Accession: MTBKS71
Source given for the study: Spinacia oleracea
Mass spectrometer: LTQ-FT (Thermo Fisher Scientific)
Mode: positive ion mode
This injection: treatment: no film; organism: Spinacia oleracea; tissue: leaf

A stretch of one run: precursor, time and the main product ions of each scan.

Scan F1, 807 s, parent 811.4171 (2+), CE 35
665.8322 | 91
666.4348 | 157
671.3973 | 34
680.0726 | 651
680.9420 | 118
722.6103 | 181
723.4144 | 35
727.6168 | 37
728.6152 | 38
736.5817 | 999
737.4772 | 187
788.1541 | 177
789.0058 | 41
793.1229 | 71
793.8387 | 53
994.3784 | 45
1065.3662 | 62
1066.4707 | 77
1164.5291 | 206
1165.4661 | 161
1166.4019 | 52
1221.4600 | 99
1222.4662 | 90
1223.4503 | 50

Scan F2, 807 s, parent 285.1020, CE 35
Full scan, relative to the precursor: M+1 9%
152.0973 | 999
153.0750 | 684

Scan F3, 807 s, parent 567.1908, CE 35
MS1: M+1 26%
212.8719 | 31
229.1602 | 206
244.9655 | 98
284.1060 | 999
321.0811 | 88
327.0566 | 39
352.1282 | 59
390.2070 | 100
412.4062 | 94
428.3452 | 70
433.7245 | 132
434.4116 | 69
449.0577 | 59
462.1884 | 34
485.7362 | 84
503.0759 | 217
509.5615 | 85
524.0954 | 36
531.0157 | 96
532.2424 | 44
535.2348 | 65
536.3305 | 52
538.3442 | 104
539.1861 | 47
543.9249 | 195
548.7032 | 230

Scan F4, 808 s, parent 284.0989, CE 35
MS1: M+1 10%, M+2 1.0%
152.0685 | 999

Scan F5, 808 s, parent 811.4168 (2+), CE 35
665.7912 | 142
666.4777 | 156
680.0370 | 657
680.9800 | 111
722.6076 | 192
723.4964 | 31
727.6424 | 59
736.5698 | 999
737.4539 | 137
787.8267 | 100
788.5123 | 102
793.1511 | 76
793.9594 | 47
994.4599 | 52
995.4483 | 30
1065.4553 | 103
1066.4319 | 64
1164.4952 | 186
1165.4651 | 151
1166.4917 | 34
1221.4648 | 124
1222.5133 | 98

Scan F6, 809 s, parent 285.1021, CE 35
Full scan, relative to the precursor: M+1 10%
152.0720 | 999
153.1066 | 461

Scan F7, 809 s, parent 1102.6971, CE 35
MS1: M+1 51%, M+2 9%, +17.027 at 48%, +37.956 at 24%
339.0781 | 104
372.3403 | 82
391.2907 | 53
392.3012 | 47
485.1826 | 257
486.2560 | 228
487.2238 | 53
504.3940 | 48
505.3113 | 43
514.1517 | 36
580.2229 | 32
599.4888 | 41
607.2621 | 88
608.3836 | 72
632.5452 | 45
633.3896 | 45
647.2052 | 284
648.2795 | 284
665.2529 | 897
666.3193 | 999
746.1891 | 81
746.9596 | 31
835.2902 | 30
891.7169 | 58
892.7485 | 38
893.4169 | 47
970.2604 | 32
971.4960 | 55
1043.6427 | 48
1044.5101 | 352
1074.3572 | 35
1083.7500 | 87
1084.5728 | 354

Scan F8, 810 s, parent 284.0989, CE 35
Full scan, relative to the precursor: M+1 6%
152.1027 | 999

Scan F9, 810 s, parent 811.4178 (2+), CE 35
308.2400 | 37
666.0895 | 276
666.9797 | 68
680.0880 | 789
681.0118 | 145
722.7113 | 200
723.5994 | 40
728.0165 | 91
736.5668 | 999
737.5395 | 259
788.1703 | 158
789.0283 | 40
793.4673 | 90
794.1912 | 30
994.4501 | 42
995.4816 | 35
1065.4324 | 74
1066.5100 | 66
1164.4182 | 177
1165.4801 | 167
1166.4811 | 66
1221.4838 | 89
1222.5557 | 123

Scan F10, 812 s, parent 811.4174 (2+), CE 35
308.3607 | 33
657.6094 | 33
665.7858 | 121
666.5285 | 220
679.7339 | 368
680.4581 | 509
722.5375 | 218
723.4590 | 46
727.7045 | 76
736.5056 | 999
737.4564 | 243
788.1140 | 177
793.4846 | 90
994.5071 | 56
995.4521 | 37
1065.4413 | 113
1066.3981 | 57
1164.4258 | 198
1165.4679 | 139
1166.5186 | 53
1221.4707 | 109
1222.5165 | 116

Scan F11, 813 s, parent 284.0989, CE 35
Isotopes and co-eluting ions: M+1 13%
152.1148 | 999

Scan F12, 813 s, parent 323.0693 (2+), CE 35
130.1613 | 936
258.6070 | 505
276.6465 | 38
285.5541 | 496
291.6060 | 509
306.1492 | 34
314.4977 | 833
387.0405 | 999
395.8893 | 131
441.0461 | 133
498.0672 | 43
516.0176 | 678
570.1381 | 119

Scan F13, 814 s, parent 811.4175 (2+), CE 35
308.2272 | 31
666.1827 | 268
666.9323 | 62
679.7578 | 275
680.4501 | 645
681.3716 | 54
722.6517 | 165
723.4272 | 72
727.7305 | 67
736.2946 | 338
736.9901 | 999
788.1377 | 196
788.9872 | 56
793.2210 | 49
794.0920 | 54
994.4662 | 45
995.5030 | 37
1065.4521 | 95
1066.4033 | 68
1164.4814 | 183
1165.5488 | 193
1166.5828 | 48
1221.4822 | 79
1222.4978 | 143
1223.4937 | 42

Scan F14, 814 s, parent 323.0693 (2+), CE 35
130.0927 | 981
258.5568 | 557
276.6420 | 58
285.5764 | 506
291.5567 | 679
305.1490 | 32
314.5069 | 999
339.1270 | 42
387.0353 | 981
395.9913 | 110
441.0775 | 165
497.9641 | 65
516.0168 | 729
570.0930 | 157

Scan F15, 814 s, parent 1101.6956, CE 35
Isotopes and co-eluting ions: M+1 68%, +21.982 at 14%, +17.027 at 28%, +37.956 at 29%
339.1397 | 63
485.2634 | 130
486.2639 | 102
504.2065 | 31
514.1053 | 45
607.3180 | 103
647.1736 | 293
665.2675 | 999
891.3315 | 32
892.2217 | 85
970.4076 | 49
988.4272 | 43
1043.4208 | 152
1083.5051 | 236

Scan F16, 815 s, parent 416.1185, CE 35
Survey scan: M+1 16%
150.0760 | 887
168.1256 | 999

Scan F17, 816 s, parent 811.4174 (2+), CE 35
665.7794 | 102
666.5267 | 162
680.0099 | 608
680.8953 | 164
722.6471 | 157
723.5813 | 33
727.5516 | 60
728.5158 | 30
736.5867 | 999
737.4465 | 169
788.0716 | 136
788.9501 | 35
793.0961 | 85
793.9246 | 46
994.3625 | 51
1065.3781 | 73
1066.4075 | 59
1164.4644 | 189
1165.5494 | 157
1166.4879 | 60
1221.5190 | 74
1222.4651 | 85

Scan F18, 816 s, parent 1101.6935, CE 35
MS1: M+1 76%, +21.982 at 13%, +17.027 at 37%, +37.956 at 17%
339.2202 | 56
391.1776 | 42
485.2792 | 145
486.2268 | 70
607.2373 | 99
632.2128 | 34
647.2759 | 232
665.2608 | 999
834.2572 | 36
891.3748 | 47
892.2118 | 43
988.2932 | 38
1043.3474 | 167
1083.5256 | 236

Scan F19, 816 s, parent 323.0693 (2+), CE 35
130.0949 | 967
258.6043 | 507
276.9532 | 62
285.5354 | 510
291.6318 | 606
304.8630 | 53
314.5284 | 879
387.0383 | 999
396.0727 | 124
441.1292 | 127
498.1266 | 51
515.9965 | 668
570.0302 | 124

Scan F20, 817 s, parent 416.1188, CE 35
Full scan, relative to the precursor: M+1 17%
150.1315 | 857
168.0626 | 999

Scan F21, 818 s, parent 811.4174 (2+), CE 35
308.2951 | 32
666.1008 | 215
667.0433 | 56
679.8126 | 363
680.4758 | 419
681.4625 | 30
722.6271 | 172
723.5013 | 48
728.0315 | 58
736.6129 | 999
737.4429 | 176
788.1103 | 171
793.0112 | 60
793.9134 | 56
994.3701 | 50
1065.4021 | 87
1066.4894 | 65
1164.4777 | 179
1165.4650 | 140
1166.4392 | 50
1221.4663 | 97
1222.4446 | 85

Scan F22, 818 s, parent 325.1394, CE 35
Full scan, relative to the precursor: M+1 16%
145.1155 | 999
163.1804 | 111
268.1413 | 153
269.2345 | 39

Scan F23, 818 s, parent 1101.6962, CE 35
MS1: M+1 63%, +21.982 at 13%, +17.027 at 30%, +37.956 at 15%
339.2353 | 38
485.3624 | 132
486.3195 | 63
504.2183 | 52
607.3915 | 113
632.3243 | 48
647.2202 | 245
665.2656 | 999
745.2925 | 33
859.3254 | 32
891.2839 | 55
892.2726 | 62
970.3286 | 41
1043.3901 | 225
1083.5717 | 178

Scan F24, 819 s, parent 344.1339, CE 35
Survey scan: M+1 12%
136.1092 | 110
182.1105 | 999
224.1535 | 37
326.0839 | 77

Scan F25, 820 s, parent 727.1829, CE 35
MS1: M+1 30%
389.1178 | 999
551.1602 | 146

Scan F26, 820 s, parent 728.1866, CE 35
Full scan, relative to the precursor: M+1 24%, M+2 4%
389.1284 | 999
390.1053 | 214
551.1010 | 154
552.1082 | 36

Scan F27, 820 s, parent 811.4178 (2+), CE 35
665.7900 | 97
666.4245 | 161
679.7565 | 320
680.4828 | 469
722.6451 | 151
723.4382 | 47
727.3493 | 35
728.0799 | 64
736.6013 | 999
737.4487 | 192
787.7949 | 74
788.4781 | 113
793.2010 | 51
793.9901 | 62
994.3928 | 39
995.3537 | 34
1065.3654 | 69
1066.4343 | 74
1164.4525 | 186
1165.4897 | 176
1166.4464 | 42
1221.4553 | 100
1222.4557 | 88

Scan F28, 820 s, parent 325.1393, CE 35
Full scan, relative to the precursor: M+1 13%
145.1414 | 999
163.1732 | 96
268.1527 | 256
269.1943 | 71

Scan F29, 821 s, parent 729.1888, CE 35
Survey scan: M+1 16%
389.1249 | 765
390.0828 | 999
391.1511 | 176
551.1092 | 65
552.0803 | 207
553.0825 | 53

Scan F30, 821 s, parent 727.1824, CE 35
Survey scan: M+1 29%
389.1280 | 999
551.0901 | 167

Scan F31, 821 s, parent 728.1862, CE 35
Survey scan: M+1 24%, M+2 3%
389.1646 | 999
390.1379 | 184
551.0469 | 143
552.0699 | 37

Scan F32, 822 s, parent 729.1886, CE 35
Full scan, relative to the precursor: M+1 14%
389.1706 | 733
390.1236 | 999
391.2098 | 164
551.0441 | 50
552.0928 | 198
553.1348 | 42

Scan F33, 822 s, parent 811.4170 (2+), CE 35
666.0367 | 236
666.9003 | 41
680.0617 | 674
680.9714 | 131
722.6381 | 184
723.4832 | 35
727.6328 | 70
728.3456 | 37
736.5937 | 999
737.5792 | 179
788.1727 | 143
788.9821 | 47
793.1725 | 54
793.8759 | 65
994.3713 | 71
995.3909 | 43
1065.4026 | 94
1066.4879 | 88
1164.5162 | 158
1165.4542 | 146
1166.5195 | 57
1221.5052 | 93
1222.4639 | 94

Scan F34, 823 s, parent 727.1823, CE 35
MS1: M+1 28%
389.1586 | 999
551.1301 | 156

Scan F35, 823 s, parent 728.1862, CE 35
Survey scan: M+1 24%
389.1352 | 999
390.0992 | 194
551.0647 | 141
552.2076 | 42

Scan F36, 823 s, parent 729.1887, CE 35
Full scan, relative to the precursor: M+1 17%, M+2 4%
389.2454 | 915
390.1651 | 999
391.1430 | 187
551.2357 | 86
552.1236 | 196
553.2188 | 55

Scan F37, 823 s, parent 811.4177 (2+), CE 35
665.7875 | 133
666.5310 | 157
680.0674 | 686
680.9449 | 103
722.6600 | 196
723.6793 | 35
727.6443 | 52
728.4800 | 34
736.5583 | 999
737.4492 | 166
788.0810 | 177
788.9764 | 46
793.1281 | 75
794.0366 | 47
994.3826 | 44
1065.4058 | 92
1066.4097 | 70
1164.4030 | 168
1165.4344 | 143
1166.4333 | 57
1221.5068 | 109
1222.4952 | 84

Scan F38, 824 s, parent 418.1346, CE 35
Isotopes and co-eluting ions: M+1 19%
134.1507 | 70
136.1236 | 36
152.1528 | 214
170.1020 | 298
332.2646 | 338
338.2009 | 114
356.0883 | 545
374.1670 | 999
400.1078 | 692

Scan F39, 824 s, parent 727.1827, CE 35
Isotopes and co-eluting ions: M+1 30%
389.1370 | 999
551.1246 | 146

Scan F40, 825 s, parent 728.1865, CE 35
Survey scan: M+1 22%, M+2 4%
389.1314 | 999
390.1081 | 174
551.0666 | 140
552.1181 | 35
